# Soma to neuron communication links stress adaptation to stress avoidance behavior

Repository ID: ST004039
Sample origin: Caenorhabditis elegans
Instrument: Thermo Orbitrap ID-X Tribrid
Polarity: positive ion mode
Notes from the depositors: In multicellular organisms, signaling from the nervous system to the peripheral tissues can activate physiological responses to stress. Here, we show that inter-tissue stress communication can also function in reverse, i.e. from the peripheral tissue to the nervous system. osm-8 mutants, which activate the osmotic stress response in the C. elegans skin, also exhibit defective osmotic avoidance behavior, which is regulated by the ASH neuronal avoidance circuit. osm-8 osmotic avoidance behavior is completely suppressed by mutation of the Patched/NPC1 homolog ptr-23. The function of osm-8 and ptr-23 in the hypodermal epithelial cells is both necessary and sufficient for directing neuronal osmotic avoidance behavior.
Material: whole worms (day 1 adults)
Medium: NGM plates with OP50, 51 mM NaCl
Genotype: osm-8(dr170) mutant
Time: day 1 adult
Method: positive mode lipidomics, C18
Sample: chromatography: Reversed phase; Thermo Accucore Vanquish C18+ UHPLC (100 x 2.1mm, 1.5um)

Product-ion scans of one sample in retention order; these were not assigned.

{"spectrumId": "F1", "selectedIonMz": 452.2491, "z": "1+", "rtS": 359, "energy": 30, "mass_to_charge": [352.3549, 312.3281, 133.0860, 88.1120, 308.9774], "i": [1.00, 0.94, 0.91, 0.65, 0.60]}

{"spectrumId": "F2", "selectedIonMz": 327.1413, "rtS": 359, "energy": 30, "mass_to_charge": [72.2427, 83.1740, 53.2217, 179.1753, 253.1087, 156.5162, 52.7712, 55.1689, 163.5144], "i": [1.00, 0.91, 0.90, 0.86, 0.82, 0.81, 0.81, 0.75, 0.74]}

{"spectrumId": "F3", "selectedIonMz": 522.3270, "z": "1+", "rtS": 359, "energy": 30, "mass_to_charge": [88.1123, 97.0646, 180.1128, 368.9865], "i": [1.00, 0.49, 0.49, 0.42]}

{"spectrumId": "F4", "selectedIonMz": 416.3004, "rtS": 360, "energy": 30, "mass_to_charge": [88.1120, 102.1275, 119.0864, 253.8967], "i": [1.00, 0.38, 0.33, 0.32]}

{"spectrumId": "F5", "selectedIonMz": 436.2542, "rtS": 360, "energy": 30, "mass_to_charge": [149.0235, 71.0855, 167.0361, 373.3907, 56.0766, 81.9949], "i": [1.00, 0.20, 0.18, 0.09, 0.08, 0.08]}

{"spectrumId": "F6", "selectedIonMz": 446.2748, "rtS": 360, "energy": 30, "mass_to_charge": [88.1117, 102.1280, 59.0603, 54.3131, 236.4206, 58.1986, 202.3559, 74.5954], "i": [1.00, 0.23, 0.20, 0.17, 0.17, 0.17, 0.16, 0.16]}

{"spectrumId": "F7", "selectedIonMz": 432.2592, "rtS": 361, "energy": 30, "mass_to_charge": [88.1119, 159.0658, 84.0106, 147.3644, 80.7271, 262.5479, 111.8152], "i": [1.00, 0.31, 0.18, 0.17, 0.15, 0.15, 0.13]}

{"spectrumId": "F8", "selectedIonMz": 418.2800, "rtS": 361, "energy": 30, "mass_to_charge": [88.1120, 59.0603, 72.0848, 97.0651, 322.1530], "i": [1.00, 0.49, 0.47, 0.46, 0.45]}

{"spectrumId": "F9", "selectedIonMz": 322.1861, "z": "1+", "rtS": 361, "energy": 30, "mass_to_charge": [65.0345, 79.6454, 100.8583, 59.7352], "i": [1.00, 0.90, 0.89, 0.87]}

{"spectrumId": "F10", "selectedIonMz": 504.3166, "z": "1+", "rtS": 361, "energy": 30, "mass_to_charge": [347.1773, 88.1120, 403.2417, 59.0604, 102.1274, 62.9062, 177.0930, 130.8718, 272.1069], "i": [1.00, 0.96, 0.49, 0.43, 0.35, 0.32, 0.30, 0.29, 0.27]}

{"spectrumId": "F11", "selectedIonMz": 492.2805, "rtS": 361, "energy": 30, "mass_to_charge": [102.1276, 88.1120, 97.0650, 99.0445, 203.0057, 59.0606, 358.2762, 74.0968, 116.1442], "i": [1.00, 0.96, 0.49, 0.40, 0.39, 0.37, 0.33, 0.32, 0.32]}

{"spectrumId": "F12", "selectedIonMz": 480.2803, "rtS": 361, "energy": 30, "mass_to_charge": [88.1120, 399.0436, 128.1346, 190.0309], "i": [1.00, 0.42, 0.39, 0.34]}
